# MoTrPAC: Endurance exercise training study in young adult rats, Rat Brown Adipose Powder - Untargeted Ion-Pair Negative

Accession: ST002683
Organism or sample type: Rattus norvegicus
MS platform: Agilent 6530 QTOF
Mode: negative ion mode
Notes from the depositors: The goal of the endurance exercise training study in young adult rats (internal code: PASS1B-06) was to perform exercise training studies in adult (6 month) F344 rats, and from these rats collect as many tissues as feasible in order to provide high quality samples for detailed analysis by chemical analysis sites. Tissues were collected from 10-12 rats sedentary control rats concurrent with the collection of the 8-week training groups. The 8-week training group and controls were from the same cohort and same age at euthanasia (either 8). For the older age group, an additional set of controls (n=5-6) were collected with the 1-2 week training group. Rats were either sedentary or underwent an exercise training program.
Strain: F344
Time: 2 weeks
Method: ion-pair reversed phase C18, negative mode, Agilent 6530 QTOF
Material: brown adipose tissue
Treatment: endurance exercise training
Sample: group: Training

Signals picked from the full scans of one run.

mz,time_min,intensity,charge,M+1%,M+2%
606.238,15.58,4.5e3,1,40,-
1010.518,15.58,2.1e3,-,-,-
470.213,15.59,8.8e3,1,29,-
798.564,15.59,7.1e3,1,53,-
467.239,15.59,6.3e3,1,25,-
485.144,15.59,6.2e3,1,19,39
538.351,15.59,5.9e3,1,35,-
782.569,15.59,5.0e3,1,50,-
714.432,15.59,4.4e3,-,-,-
824.585,15.59,4.2e3,1,64,-
691.215,15.59,3.4e3,-,-,-
711.456,15.59,2.8e3,1,54,-
504.310,15.59,2.7e3,-,-,-
776.194,15.59,2.6e3,-,-,-
625.336,15.59,2.6e3,-,-,-
313.170,15.59,2.4e3,-,-,-
737.486,15.61,6.2e3,1,35,-
812.254,15.61,3.9e3,3,103,-
558.261,15.61,2.8e3,-,-,-
464.288,15.61,2.3e3,-,-,-
1141.125,15.61,2.3e3,-,-,-
552.217,15.61,2.1e3,-,-,-
631.258,15.63,1.0e4,1,61,-
716.236,15.63,8.0e3,1,65,19
466.294,15.63,7.3e3,1,39,-
609.351,15.63,6.6e3,1,37,-
594.342,15.63,6.3e3,-,-,-
886.192,15.63,4.8e3,1,70,29
801.214,15.63,4.7e3,-,-,-
971.169,15.63,3.5e3,-,-,-
546.283,15.63,3.1e3,-,-,-
358.296,15.63,2.9e3,-,-,-
708.396,15.63,2.8e3,1,47,-
699.384,15.63,2.8e3,-,-,-
1056.149,15.63,2.7e3,1,73,-
520.312,15.63,2.4e3,-,-,-
650.370,15.63,2.1e3,-,-,-
495.140,15.63,2.0e3,-,-,-
475.246,15.64,7.8e3,1,25,-
130.944,15.64,5.4e3,-,-,-
560.225,15.64,3.2e3,-,-,-
645.201,15.64,2.7e3,-,-,-
730.179,15.64,2.2e3,-,-,-
815.158,15.64,2.1e3,-,-,-
547.278,15.66,7.6e3,1,23,-
596.282,15.66,7.3e3,-,-,-
826.270,15.66,6.4e3,1,42,-
656.315,15.66,6.3e3,1,41,-
741.291,15.66,4.8e3,-,-,-
802.212,15.66,4.2e3,1,27,-
1081.202,15.66,2.8e3,1,51,-
1166.179,15.66,2.2e3,-,-,-
495.300,15.66,2.1e3,-,-,-
788.582,15.68,1.0e4,1,50,24
241.218,15.68,8.7e3,1,19,-
461.144,15.68,8.4e3,1,24,41
443.240,15.68,8.3e3,1,26,-
883.677,15.68,7.9e3,1,63,-
774.566,15.68,4.5e3,1,55,-
911.247,15.68,4.5e3,1,31,-
996.223,15.68,4.3e3,1,29,-
528.218,15.68,3.2e3,-,-,-
531.192,15.68,3.0e3,-,-,-
972.168,15.68,2.9e3,-,-,-
402.298,15.68,2.7e3,-,-,-
850.252,15.68,2.7e3,-,-,-
935.231,15.68,2.1e3,-,-,-
666.433,15.69,9.1e3,1,46,-
449.188,15.69,7.3e3,-,-,-
680.297,15.69,6.6e3,-,-,-
609.528,15.69,4.1e3,1,60,27
384.237,15.69,4.0e3,-,-,-
601.483,15.69,3.0e3,-,-,-
765.276,15.69,2.8e3,-,-,-
381.258,15.69,2.2e3,-,-,-
525.243,15.69,2.1e3,-,-,-
416.284,15.71,4.8e3,-,-,-
1038.019,15.71,2.6e3,-,-,-
458.169,15.71,2.3e3,-,-,-
953.042,15.71,2.2e3,-,-,-
982.209,15.71,2.1e3,1,55,-
1081.719,15.73,6.6e3,-,-,-
1166.696,15.73,6.0e3,-,-,-
253.218,15.73,2.9e3,-,-,-
651.079,15.73,2.4e3,-,-,-
567.343,15.73,2.3e3,-,-,-
545.283,15.73,2.2e3,-,-,-
631.472,15.74,4.5e3,-,-,-
626.348,15.74,3.9e3,1,41,-
868.064,15.74,2.3e3,-,-,-
543.342,15.76,1.1e4,1,33,-
565.287,15.76,7.0e3,1,28,-
384.312,15.76,5.1e3,1,37,-
540.366,15.76,4.1e3,1,40,-
650.265,15.76,3.5e3,1,33,-
706.312,15.76,3.1e3,-,-,-
802.597,15.76,2.9e3,1,66,-
681.487,15.76,2.9e3,-,-,-
820.218,15.76,2.7e3,1,32,-
735.243,15.76,2.7e3,1,36,-
